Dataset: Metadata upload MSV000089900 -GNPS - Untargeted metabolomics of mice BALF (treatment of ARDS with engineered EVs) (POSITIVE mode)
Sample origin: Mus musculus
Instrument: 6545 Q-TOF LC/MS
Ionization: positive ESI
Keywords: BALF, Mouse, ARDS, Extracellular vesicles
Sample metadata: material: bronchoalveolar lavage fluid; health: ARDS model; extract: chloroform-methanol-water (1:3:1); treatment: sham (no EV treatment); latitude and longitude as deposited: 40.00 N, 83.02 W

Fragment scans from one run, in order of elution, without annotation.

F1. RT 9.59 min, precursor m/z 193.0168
84.9591	12
96.9368	4
100.9911	14
103.0125	10
104.9478	4
105.0267	8
117.0016	91
127.0005	4
127.0358	8
128.9611	7
128.9970	5
131.0057	10
132.9825	16
142.9979	4
145.0288	7
149.0114	5
160.9354	8
160.9902	100

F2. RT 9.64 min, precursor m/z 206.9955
56.9630	17
73.0658	11
84.9584	9
102.0173	7
112.9868	13
117.0034	24
128.9572	18
144.9792	12
154.9755	14
156.9706	3
160.9883	100
168.9954	15
174.9532	5
175.0396	12
179.0039	8

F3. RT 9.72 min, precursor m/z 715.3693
655.2721	4
677.7687	4
685.2767	4
687.8876	4
692.4681	2
697.6733	4
701.9794	4
703.0712	4
704.7829	4
709.2347	4
711.2767	4
711.4245	4
712.4362	8
712.7207	4
712.9938	4
713.5065	2
713.5836	3
715.3677	100

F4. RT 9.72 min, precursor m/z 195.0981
84.9600	100
86.0611	7
112.9524	12
142.9483	10
177.0494	3
177.0882	2
195.0966	31

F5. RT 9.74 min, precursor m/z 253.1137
147.1833	1
187.0924	1
188.9172	5
209.7737	1
220.8597	4
220.9775	5
221.0032	3
228.2295	1
234.9475	6
253.1142	100

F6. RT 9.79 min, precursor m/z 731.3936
79.0539	8
81.0325	11
83.0492	8
87.0447	6
95.0852	11
107.0493	7
125.0586	12
139.0742	8
149.0954	8
159.0804	6
167.1057	6
189.1279	6
193.1185	7
249.1491	10
298.1867	7
655.3491	8
716.7940	6
731.3922	100

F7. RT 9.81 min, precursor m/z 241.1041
78.0032	4
107.0502	28
112.9852	15
121.0667	16
164.9413	9
173.0308	22
179.0920	50
190.9431	39
190.9709	4
191.0564	26
191.0827	3
195.0712	5
195.0955	9
210.8675	26
223.0605	33
241.1029	100

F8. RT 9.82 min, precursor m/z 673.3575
579.5812	7
587.9380	6
633.9269	7
650.9359	7
660.2780	6
665.5847	7
665.7572	8
666.6492	7
667.2405	7
667.5541	9
667.6200	8
669.5297	7
670.1851	6
670.7123	7
670.8969	6
671.0072	7
671.4269	6
673.3577	100

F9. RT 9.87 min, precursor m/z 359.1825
237.1273	1
313.0963	1
327.9284	1
341.1249	1
351.2003	3
359.1820	100

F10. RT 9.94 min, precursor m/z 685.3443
589.5759	3
646.5504	3
649.8509	3
666.7165	2
670.0556	3
670.3284	2
675.0592	3
676.6290	2
677.6407	3
679.1379	3
681.3337	3
681.9759	5
682.3045	2
682.7839	3
683.0193	4
683.4685	8
683.6408	4
685.3422	100

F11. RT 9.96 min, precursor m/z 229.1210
72.0850	41
83.0456	25
91.0528	42
107.0857	20
118.9205	79
118.9508	4
123.0784	28
123.1132	14
141.9433	100
141.9821	7
152.1079	27
166.9110	16
178.9752	24
192.9901	36
193.0260	4
206.9104	41
229.1175	47

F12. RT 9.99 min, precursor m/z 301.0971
110.0573	3
153.0181	9
164.9836	3
167.0342	3
179.0235	4
208.0809	5
209.0470	66
212.9458	2
227.0585	100
237.0349	3
252.9376	3
254.1019	5
301.0957	23
